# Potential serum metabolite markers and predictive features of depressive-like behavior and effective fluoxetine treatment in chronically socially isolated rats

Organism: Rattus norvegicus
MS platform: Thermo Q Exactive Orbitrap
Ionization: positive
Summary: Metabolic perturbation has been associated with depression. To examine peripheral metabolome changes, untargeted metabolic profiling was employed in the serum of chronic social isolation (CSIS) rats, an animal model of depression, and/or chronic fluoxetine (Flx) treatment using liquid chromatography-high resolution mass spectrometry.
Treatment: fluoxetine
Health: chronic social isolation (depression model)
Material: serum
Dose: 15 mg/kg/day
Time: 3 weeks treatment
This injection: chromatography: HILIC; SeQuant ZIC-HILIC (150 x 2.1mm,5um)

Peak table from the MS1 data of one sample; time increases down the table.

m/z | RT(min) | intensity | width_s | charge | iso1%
183.010 | 6.66 | 3.0e4 | 40 | - | -
83.034 | 6.66 | 2.3e4 | 54 | - | -
184.064 | 6.71 | 1.2e6 | 13 | - | -
219.174 | 6.71 | 1.1e6 | 10 | - | -
84.057 | 6.71 | 1.0e6 | 53 | - | -
282.278 | 6.71 | 9.6e5 | 10 | - | -
84.081 | 6.71 | 8.2e5 | 36 | - | -
218.113 | 6.71 | 7.2e5 | 13 | - | -
201.087 | 6.71 | 5.3e5 | 13 | - | -
216.159 | 6.71 | 5.2e5 | 13 | - | -
200.164 | 6.71 | 5.1e5 | 23 | 1 | 12
159.076 | 6.71 | 3.4e5 | 10 | - | -
130.122 | 6.71 | 1.4e5 | 13 | - | -
130.061 | 6.71 | 7.8e4 | 46 | - | -
321.126 | 6.71 | 7.5e4 | 16 | - | -
201.991 | 6.71 | 6.2e4 | 46 | - | -
61.029 | 6.71 | 5.7e4 | 30 | - | -
113.071 | 6.71 | 5.1e4 | 16 | - | -
241.001 | 6.71 | 4.0e4 | 26 | - | -
186.981 | 6.71 | 3.6e4 | 57 | - | -
177.066 | 6.71 | 3.3e4 | 23 | - | -
267.133 | 6.71 | 3.1e4 | 36 | - | -
286.201 | 6.77 | 3.7e5 | 13 | - | -
158.117 | 6.77 | 2.6e5 | 13 | - | -
366.336 | 6.77 | 2.2e5 | 70 | - | -
370.367 | 6.77 | 1.8e5 | 36 | - | -
271.092 | 6.77 | 1.7e5 | 13 | - | -
83.052 | 6.77 | 1.7e5 | 13 | - | -
827.589 | 6.77 | 1.6e5 | 17 | - | -
88.112 | 6.77 | 1.4e5 | 16 | - | -
210.112 | 6.77 | 1.1e5 | 16 | - | -
810.561 | 6.77 | 9.6e4 | 17 | - | -
83.080 | 6.77 | 9.2e4 | 36 | - | -
343.339 | 6.77 | 8.8e4 | 43 | - | -
368.351 | 6.77 | 8.2e4 | 43 | - | -
322.091 | 6.77 | 7.1e4 | 13 | - | -
229.118 | 6.77 | 4.1e4 | 17 | - | -
274.201 | 6.82 | 3.5e5 | 13 | - | -
302.214 | 6.82 | 3.5e5 | 13 | - | -
774.541 | 6.82 | 2.3e5 | 10 | - | -
804.589 | 6.82 | 1.8e5 | 10 | - | -
489.314 | 6.82 | 1.2e5 | 20 | 2 | 47
409.179 | 6.82 | 8.5e4 | 13 | - | -
328.102 | 6.82 | 6.5e4 | 14 | - | -
110.060 | 6.82 | 6.0e4 | 14 | - | -
808.546 | 6.82 | 4.8e4 | 21 | - | -
752.557 | 6.88 | 1.3e6 | 14 | 1 | 51
750.541 | 6.88 | 9.5e5 | 14 | 1 | 43
748.526 | 6.88 | 5.3e5 | 10 | 1 | 38
458.178 | 6.88 | 4.5e5 | 17 | 1 | 25
780.588 | 6.88 | 4.4e5 | 14 | 1 | 55
776.557 | 6.88 | 4.2e5 | 10 | 1 | 47
302.305 | 6.88 | 3.4e5 | 13 | - | -
778.573 | 6.88 | 2.9e5 | 17 | 1 | 45
786.560 | 6.88 | 6.5e4 | 17 | - | -
89.506 | 6.88 | 5.4e4 | 70 | - | -
136.021 | 6.88 | 3.2e4 | 34 | - | -
887.562 | 6.94 | 7.4e5 | 17 | 1 | 49
262.128 | 6.94 | 5.5e5 | 14 | 1 | 14
724.526 | 6.94 | 5.4e5 | 14 | 1 | 39
286.152 | 6.94 | 4.0e5 | 14 | - | -
516.298 | 6.94 | 2.8e5 | 20 | - | -
300.199 | 6.94 | 2.6e5 | 10 | - | -
160.097 | 6.94 | 2.0e5 | 14 | - | -
498.288 | 6.94 | 1.9e5 | 10 | - | -
792.552 | 6.94 | 1.9e5 | 21 | 1 | 54
244.118 | 6.94 | 1.4e5 | 10 | - | -
480.277 | 6.94 | 8.4e4 | 14 | - | -
216.123 | 6.94 | 8.1e4 | 14 | - | -
876.558 | 7.00 | 1.3e6 | 14 | 1 | 52
83.058 | 7.00 | 1.0e6 | 37 | - | -
102.066 | 7.00 | 9.4e5 | 47 | - | -
599.503 | 7.00 | 6.9e5 | 14 | 1 | 40
766.536 | 7.00 | 5.8e5 | 17 | 1 | 41
764.521 | 7.00 | 4.5e5 | 21 | 1 | 42
298.114 | 7.00 | 3.9e5 | 14 | - | -
274.183 | 7.00 | 3.0e5 | 10 | - | -
859.531 | 7.00 | 2.7e5 | 17 | 1 | 50
890.573 | 7.00 | 1.8e5 | 14 | 1 | 53
340.102 | 7.00 | 1.6e5 | 17 | - | -
754.535 | 7.00 | 1.3e5 | 10 | - | -
272.185 | 7.00 | 1.2e5 | 24 | - | -
613.518 | 7.00 | 9.3e4 | 14 | - | -
110.522 | 7.00 | 6.8e4 | 37 | - | -
790.535 | 7.00 | 4.9e4 | 24 | - | -
61.041 | 7.00 | 4.5e4 | 17 | - | -
740.521 | 7.05 | 1.1e6 | 14 | 1 | 53
742.536 | 7.05 | 9.1e5 | 14 | 1 | 45
880.589 | 7.05 | 7.3e5 | 24 | 1 | 48
302.195 | 7.05 | 7.1e5 | 14 | - | -
885.546 | 7.05 | 6.2e5 | 20 | 1 | 53
242.094 | 7.05 | 4.3e5 | 10 | - | -
754.569 | 7.05 | 2.9e5 | 17 | 1 | 48
625.518 | 7.05 | 2.0e5 | 27 | 1 | 61
782.602 | 7.05 | 1.8e5 | 17 | 1 | 50
601.517 | 7.05 | 1.7e5 | 20 | 1 | 38
863.562 | 7.05 | 1.5e5 | 20 | 1 | 52
794.567 | 7.05 | 1.5e5 | 27 | 1 | 39
244.091 | 7.05 | 1.3e5 | 10 | - | -
784.546 | 7.05 | 1.3e5 | 21 | 1 | 61
728.557 | 7.05 | 1.1e5 | 14 | - | -
810.634 | 7.05 | 7.4e4 | 14 | - | -
852.558 | 7.11 | 8.7e5 | 17 | 1 | 52
301.139 | 7.11 | 7.3e5 | 14 | - | -
575.502 | 7.11 | 4.8e5 | 17 | 1 | 39
796.583 | 7.11 | 4.6e5 | 14 | 1 | 39
603.534 | 7.11 | 4.2e5 | 20 | 1 | 47
298.164 | 7.11 | 3.4e5 | 14 | - | -
835.531 | 7.11 | 3.2e5 | 14 | 1 | 32
857.515 | 7.11 | 1.9e5 | 17 | - | -
468.367 | 7.11 | 1.6e5 | 14 | - | -
277.085 | 7.11 | 1.6e5 | 20 | - | -
581.253 | 7.11 | 1.3e5 | 30 | - | -
702.541 | 7.11 | 1.0e5 | 14 | - | -
738.505 | 7.11 | 9.7e4 | 17 | - | -
758.603 | 7.11 | 9.4e4 | 17 | - | -
325.175 | 7.11 | 8.1e4 | 30 | - | -
820.583 | 7.11 | 7.5e4 | 14 | - | -
114.055 | 7.11 | 7.1e4 | 27 | - | -
577.517 | 7.11 | 6.6e4 | 13 | - | -
597.486 | 7.11 | 6.4e4 | 17 | - | -
822.597 | 7.11 | 6.0e4 | 14 | - | -
756.516 | 7.11 | 5.9e4 | 17 | - | -
782.530 | 7.11 | 5.0e4 | 17 | - | -
133.063 | 7.11 | 3.6e4 | 133 | - | -
235.169 | 7.11 | 2.4e4 | 21 | - | -
74.096 | 7.17 | 1.4e6 | 53 | - | -
110.020 | 7.17 | 7.4e5 | 60 | - | -
442.352 | 7.17 | 4.8e5 | 17 | 1 | 27
160.133 | 7.17 | 4.3e5 | 17 | - | -
444.368 | 7.17 | 4.0e5 | 13 | - | -
258.169 | 7.17 | 3.8e5 | 20 | 1 | 10
134.081 | 7.17 | 2.9e5 | 13 | - | -
414.320 | 7.17 | 2.5e5 | 17 | - | -
192.159 | 7.17 | 2.3e5 | 13 | - | -
440.336 | 7.17 | 2.1e5 | 13 | - | -
248.123 | 7.17 | 1.9e5 | 13 | - | -
730.571 | 7.17 | 1.4e5 | 17 | 1 | 36
231.097 | 7.17 | 1.3e5 | 13 | - | -
100.112 | 7.17 | 1.3e5 | 23 | - | -
108.057 | 7.17 | 8.0e4 | 13 | - | -
714.504 | 7.17 | 6.0e4 | 13 | - | -
61.041 | 7.17 | 5.3e4 | 26 | - | -
85.027 | 7.17 | 4.6e4 | 21 | - | -
206.084 | 7.17 | 4.2e4 | 17 | - | -
84.057 | 7.22 | 1.4e6 | 24 | - | -
279.170 | 7.22 | 7.1e5 | 13 | - | -
354.227 | 7.22 | 4.6e5 | 13 | - | -
416.336 | 7.22 | 3.6e5 | 13 | 1 | 27
294.169 | 7.22 | 3.0e5 | 13 | - | -
330.227 | 7.22 | 2.6e5 | 17 | - | -
772.582 | 7.22 | 2.2e5 | 13 | 1 | 45
87.091 | 7.22 | 1.9e5 | 13 | - | -
198.149 | 7.22 | 1.8e5 | 13 | - | -
465.205 | 7.22 | 1.4e5 | 17 | - | -
85.028 | 7.22 | 9.5e4 | 13 | - | -
67.029 | 7.22 | 2.9e4 | 147 | - | -
84.081 | 7.28 | 1.3e6 | 44 | - | -
143.126 | 7.28 | 5.6e5 | 13 | - | -
318.124 | 7.28 | 5.1e5 | 16 | - | -
202.143 | 7.28 | 4.5e5 | 13 | - | -
386.289 | 7.28 | 2.8e5 | 13 | - | -
292.157 | 7.28 | 2.6e5 | 13 | - | -
83.068 | 7.28 | 2.0e5 | 34 | - | -
223.144 | 7.28 | 1.4e5 | 10 | - | -
192.068 | 7.28 | 1.3e5 | 13 | - | -
294.100 | 7.28 | 1.3e5 | 13 | - | -
146.060 | 7.28 | 1.2e5 | 20 | - | -
883.530 | 7.28 | 9.0e4 | 23 | 1 | 62
240.106 | 7.28 | 7.9e4 | 63 | - | -
205.017 | 7.28 | 7.4e4 | 40 | - | -
202.089 | 7.28 | 7.2e4 | 27 | - | -
168.138 | 7.28 | 7.2e4 | 13 | - | -
391.283 | 7.28 | 5.9e4 | 53 | - | -
156.042 | 7.28 | 5.9e4 | 30 | - | -
137.998 | 7.28 | 5.1e4 | 70 | - | -
326.377 | 7.28 | 3.8e4 | 86 | - | -
285.334 | 7.28 | 3.5e4 | 90 | - | -
117.110 | 7.33 | 1.3e6 | 13 | - | -
99.080 | 7.33 | 5.7e5 | 10 | - | -
267.144 | 7.33 | 5.4e5 | 16 | - | -
88.076 | 7.33 | 2.9e5 | 70 | - | -
328.211 | 7.33 | 2.7e5 | 13 | - | -
388.305 | 7.33 | 2.7e5 | 13 | - | -
396.110 | 7.33 | 1.9e5 | 13 | - | -
771.568 | 7.33 | 1.3e5 | 27 | - | -
299.138 | 7.33 | 1.3e5 | 13 | - | -
83.080 | 7.33 | 1.0e5 | 44 | - | -
170.081 | 7.33 | 9.5e4 | 33 | - | -
80.050 | 7.33 | 9.3e4 | 120 | - | -
124.076 | 7.33 | 7.6e4 | 36 | - | -
83.076 | 7.33 | 5.2e4 | 66 | - | -
122.060 | 7.33 | 3.7e4 | 36 | - | -
371.315 | 7.33 | 3.6e4 | 46 | - | -
82.065 | 7.33 | 3.6e4 | 30 | - | -
226.143 | 7.33 | 2.8e4 | 27 | - | -
83.094 | 7.33 | 2.5e4 | 23 | - | -
245.185 | 7.39 | 8.8e5 | 13 | 1 | 11
174.112 | 7.39 | 8.0e5 | 13 | - | -
364.138 | 7.39 | 2.8e5 | 16 | - | -
186.149 | 7.39 | 2.8e5 | 13 | - | -
83.070 | 7.39 | 1.5e5 | 26 | - | -
83.052 | 7.39 | 1.3e5 | 30 | - | -
89.071 | 7.39 | 3.5e4 | 26 | - | -
71.013 | 7.39 | 3.2e4 | 39 | - | -
214.143 | 7.39 | 2.9e4 | 39 | - | -
166.053 | 7.44 | 2.2e5 | 13 | - | -
224.095 | 7.44 | 2.1e5 | 13 | - | -
360.273 | 7.44 | 1.6e5 | 13 | - | -
83.050 | 7.44 | 1.4e5 | 26 | - | -
109.521 | 7.44 | 1.1e5 | 93 | - | -
617.232 | 7.44 | 9.9e4 | 13 | - | -
126.022 | 7.44 | 7.2e4 | 16 | - | -
288.180 | 7.44 | 5.2e4 | 16 | - | -
135.091 | 7.44 | 3.1e4 | 13 | - | -
136.112 | 7.44 | 3.0e4 | 16 | - | -
110.020 | 7.50 | 1.0e6 | 20 | - | -
118.122 | 7.50 | 7.5e5 | 20 | - | -
120.081 | 7.50 | 7.1e5 | 33 | - | -
233.152 | 7.50 | 6.0e5 | 13 | - | -
85.028 | 7.50 | 4.2e5 | 16 | - | -
144.102 | 7.50 | 3.7e5 | 16 | - | -
173.081 | 7.50 | 3.7e5 | 10 | - | -
812.542 | 7.50 | 3.4e5 | 13 | 1 | 52
431.096 | 7.50 | 2.9e5 | 10 | - | -
420.040 | 7.50 | 2.2e5 | 13 | - | -
316.211 | 7.50 | 1.6e5 | 16 | - | -
174.149 | 7.50 | 1.4e5 | 13 | - | -
284.330 | 7.50 | 1.4e5 | 113 | - | -
356.133 | 7.50 | 1.2e5 | 16 | - | -
125.071 | 7.50 | 1.1e5 | 56 | - | -
172.169 | 7.50 | 9.4e4 | 16 | - | -
154.086 | 7.50 | 8.2e4 | 26 | - | -
254.137 | 7.50 | 8.1e4 | 16 | - | -
213.982 | 7.50 | 7.7e4 | 26 | - | -
112.018 | 7.50 | 5.6e4 | 63 | - | -
224.127 | 7.50 | 4.6e4 | 30 | - | -
201.991 | 7.50 | 4.5e4 | 23 | - | -
157.006 | 7.50 | 4.1e4 | 56 | - | -
303.198 | 7.50 | 3.9e4 | 20 | - | -
195.087 | 7.50 | 3.4e4 | 53 | - | -
87.055 | 7.50 | 3.3e4 | 70 | - | -
251.185 | 7.50 | 3.1e4 | 33 | - | -
108.081 | 7.50 | 2.8e4 | 23 | - | -
476.276 | 7.55 | 6.1e5 | 20 | 1 | 24
459.250 | 7.55 | 5.4e5 | 20 | 1 | 23
335.021 | 7.55 | 3.1e5 | 13 | - | -
414.978 | 7.55 | 2.9e5 | 13 | - | -
134.117 | 7.55 | 2.7e5 | 13 | - | -
114.091 | 7.55 | 2.3e5 | 130 | - | -
67.042 | 7.55 | 2.3e5 | 120 | - | -
99.091 | 7.55 | 2.2e5 | 20 | - | -
83.068 | 7.55 | 2.0e5 | 70 | - | -
139.988 | 7.55 | 1.8e5 | 70 | - | -
533.340 | 7.55 | 9.9e4 | 10 | - | -
256.299 | 7.55 | 9.1e4 | 70 | - | -
141.983 | 7.55 | 8.3e4 | 33 | - | -
432.005 | 7.55 | 8.2e4 | 13 | - | -
287.236 | 7.55 | 8.0e4 | 20 | - | -
61.048 | 7.55 | 7.7e4 | 123 | - | -
138.091 | 7.55 | 6.6e4 | 56 | - | -
141.958 | 7.55 | 6.3e4 | 70 | - | -
83.076 | 7.55 | 6.1e4 | 63 | - | -
153.993 | 7.55 | 4.5e4 | 23 | - | -
212.149 | 7.55 | 4.2e4 | 46 | - | -
153.102 | 7.55 | 3.5e4 | 43 | - | -
294.227 | 7.55 | 3.4e4 | 40 | - | -
126.034 | 7.55 | 3.3e4 | 29 | - | -
121.065 | 7.55 | 3.0e4 | 20 | - | -
84.081 | 7.61 | 1.4e6 | 16 | 1 | 6
229.118 | 7.61 | 8.9e5 | 13 | - | -
184.133 | 7.61 | 3.6e5 | 20 | - | -
183.112 | 7.61 | 2.2e5 | 13 | - | -
194.117 | 7.61 | 1.9e5 | 46 | - | -
441.239 | 7.61 | 1.7e5 | 20 | 1 | 25
195.122 | 7.61 | 1.7e5 | 70 | - | -
190.143 | 7.61 | 1.6e5 | 13 | - | -
226.107 | 7.61 | 1.2e5 | 33 | - | -
162.058 | 7.61 | 9.2e4 | 36 | - | -
170.117 | 7.61 | 9.1e4 | 53 | - | -
228.195 | 7.61 | 9.0e4 | 70 | - | -
152.070 | 7.61 | 8.6e4 | 39 | - | -
130.065 | 7.61 | 7.7e4 | 26 | - | -
220.100 | 7.61 | 7.6e4 | 23 | - | -
140.011 | 7.61 | 6.8e4 | 46 | - | -
98.984 | 7.61 | 6.5e4 | 29 | - | -
100.079 | 7.61 | 5.3e4 | 60 | - | -
139.086 | 7.61 | 4.0e4 | 36 | - | -
109.076 | 7.61 | 3.6e4 | 20 | - | -
186.112 | 7.61 | 3.4e4 | 16 | - | -
788.538 | 7.61 | 3.2e4 | 13 | - | -
124.089 | 7.61 | 2.5e4 | 23 | - | -
123.055 | 7.66 | 7.7e5 | 63 | 1 | 6
130.159 | 7.66 | 5.2e5 | 70 | - | -
452.276 | 7.66 | 4.9e5 | 20 | 1 | 23
435.250 | 7.66 | 4.8e5 | 20 | 1 | 17
332.243 | 7.66 | 3.2e5 | 13 | - | -
200.128 | 7.66 | 2.9e5 | 10 | - | -
302.195 | 7.66 | 2.7e5 | 23 | - | -
417.239 | 7.66 | 2.7e5 | 20 | 1 | 24
123.117 | 7.66 | 2.6e5 | 10 | - | -
168.065 | 7.66 | 2.3e5 | 26 | - | -
156.065 | 7.66 | 2.2e5 | 23 | - | -
156.102 | 7.66 | 1.6e5 | 16 | - | -
122.027 | 7.66 | 1.6e5 | 56 | - | -
124.039 | 7.66 | 1.3e5 | 110 | - | -
393.239 | 7.66 | 9.7e4 | 16 | - | -
129.102 | 7.66 | 9.6e4 | 66 | - | -
180.102 | 7.66 | 9.4e4 | 56 | - | -
368.424 | 7.66 | 9.2e4 | 116 | - | -
127.086 | 7.66 | 8.5e4 | 40 | - | -
112.075 | 7.66 | 7.8e4 | 56 | - | -
111.055 | 7.66 | 7.5e4 | 63 | - | -
481.231 | 7.66 | 6.6e4 | 16 | - | -
172.133 | 7.66 | 6.5e4 | 26 | - | -
125.107 | 7.66 | 6.5e4 | 53 | - | -
238.111 | 7.66 | 5.3e4 | 26 | - | -
457.232 | 7.66 | 5.3e4 | 13 | - | -
339.136 | 7.66 | 5.0e4 | 16 | - | -
263.236 | 7.66 | 4.3e4 | 13 | - | -
177.087 | 7.66 | 4.1e4 | 13 | - | -
120.065 | 7.66 | 4.1e4 | 36 | - | -
260.112 | 7.66 | 3.9e4 | 20 | - | -
141.066 | 7.66 | 3.8e4 | 26 | - | -
136.076 | 7.66 | 3.6e4 | 70 | - | -
184.060 | 7.66 | 3.5e4 | 23 | - | -
222.097 | 7.71 | 1.1e6 | 13 | - | -
120.081 | 7.71 | 1.0e6 | 13 | - | -
160.133 | 7.71 | 8.3e5 | 16 | - | -
186.076 | 7.71 | 7.9e5 | 13 | - | -
138.055 | 7.71 | 5.3e5 | 13 | - | -
144.065 | 7.71 | 4.8e5 | 13 | - | -
311.159 | 7.71 | 2.8e5 | 16 | - | -
128.070 | 7.71 | 2.6e5 | 20 | - | -
257.932 | 7.71 | 2.1e5 | 16 | - | -
259.930 | 7.71 | 1.9e5 | 16 | - | -
94.065 | 7.71 | 1.5e5 | 13 | - | -
330.227 | 7.71 | 1.4e5 | 13 | - | -
201.087 | 7.71 | 1.0e5 | 23 | - | -
180.065 | 7.71 | 8.3e4 | 26 | - | -
216.905 | 7.71 | 7.8e4 | 13 | - | -
218.903 | 7.71 | 7.7e4 | 13 | - | -
127.039 | 7.71 | 5.4e4 | 16 | - | -
428.276 | 7.71 | 4.7e4 | 13 | - | -
93.045 | 7.71 | 3.8e4 | 33 | - | -
73.076 | 7.77 | 3.9e5 | 13 | - | -
256.117 | 7.77 | 3.2e5 | 13 | - | -
84.044 | 7.77 | 2.0e5 | 279 | - | -
182.048 | 7.77 | 1.8e5 | 13 | - | -
264.126 | 7.77 | 1.6e5 | 13 | - | -
160.097 | 7.77 | 5.6e4 | 13 | - | -
96.044 | 7.77 | 5.2e4 | 30 | - | -
158.096 | 7.77 | 4.2e4 | 130 | - | -
100.039 | 7.77 | 3.2e4 | 33 | - | -
181.108 | 7.82 | 1.4e6 | 13 | - | -
367.149 | 7.82 | 1.4e6 | 13 | 1 | 18
130.086 | 7.82 | 7.1e5 | 26 | - | -
188.128 | 7.82 | 5.5e5 | 13 | - | -
361.273 | 7.82 | 3.1e5 | 13 | 1 | 24
158.117 | 7.82 | 2.1e5 | 20 | - | -
141.113 | 7.82 | 2.1e5 | 53 | - | -
141.102 | 7.82 | 1.2e5 | 20 | - | -
274.164 | 7.82 | 1.0e5 | 26 | - | -
60.056 | 7.82 | 8.7e4 | 33 | - | -
151.096 | 7.82 | 8.4e4 | 56 | - | -
210.112 | 7.82 | 7.0e4 | 23 | - | -
133.032 | 7.82 | 6.9e4 | 53 | - | -
156.072 | 7.82 | 4.8e4 | 60 | - | -
166.086 | 7.88 | 1.4e6 | 43 | - | -
84.057 | 7.88 | 1.3e6 | 136 | 1 | 7
84.081 | 7.88 | 1.3e6 | 20 | - | -
371.326 | 7.88 | 1.3e6 | 13 | - | -
182.985 | 7.88 | 1.3e6 | 70 | 1 | 6
341.304 | 7.88 | 1.2e6 | 26 | 1 | 26
304.211 | 7.88 | 1.1e6 | 10 | - | -
186.058 | 7.88 | 9.2e5 | 13 | - | -
138.995 | 7.88 | 4.1e5 | 66 | - | -
102.128 | 7.88 | 3.9e5 | 66 | - | -
263.095 | 7.88 | 3.1e5 | 10 | - | -
123.085 | 7.88 | 3.0e5 | 66 | - | -
143.118 | 7.88 | 2.8e5 | 20 | - | -
197.001 | 7.88 | 2.7e5 | 67 | - | -
230.138 | 7.88 | 2.7e5 | 10 | - | -
171.149 | 7.88 | 2.5e5 | 73 | - | -
129.138 | 7.88 | 2.5e5 | 17 | - | -
157.133 | 7.88 | 2.1e5 | 17 | - | -
390.336 | 7.88 | 1.1e5 | 106 | - | -
110.522 | 7.88 | 1.0e5 | 63 | - | -
162.112 | 7.88 | 8.5e4 | 27 | - | -
132.531 | 7.88 | 7.4e4 | 43 | - | -
75.100 | 7.88 | 6.8e4 | 70 | - | -
142.086 | 7.88 | 6.5e4 | 40 | - | -
137.987 | 7.88 | 6.2e4 | 56 | - | -
60.081 | 7.88 | 6.0e4 | 20 | - | -
103.955 | 7.88 | 5.8e4 | 20 | - | -
97.076 | 7.88 | 4.6e4 | 63 | - | -
128.082 | 7.88 | 4.1e4 | 49 | - | -
219.136 | 7.94 | 1.2e6 | 13 | - | -
144.102 | 7.94 | 1.1e6 | 17 | - | -
159.065 | 7.94 | 6.8e5 | 13 | - | -
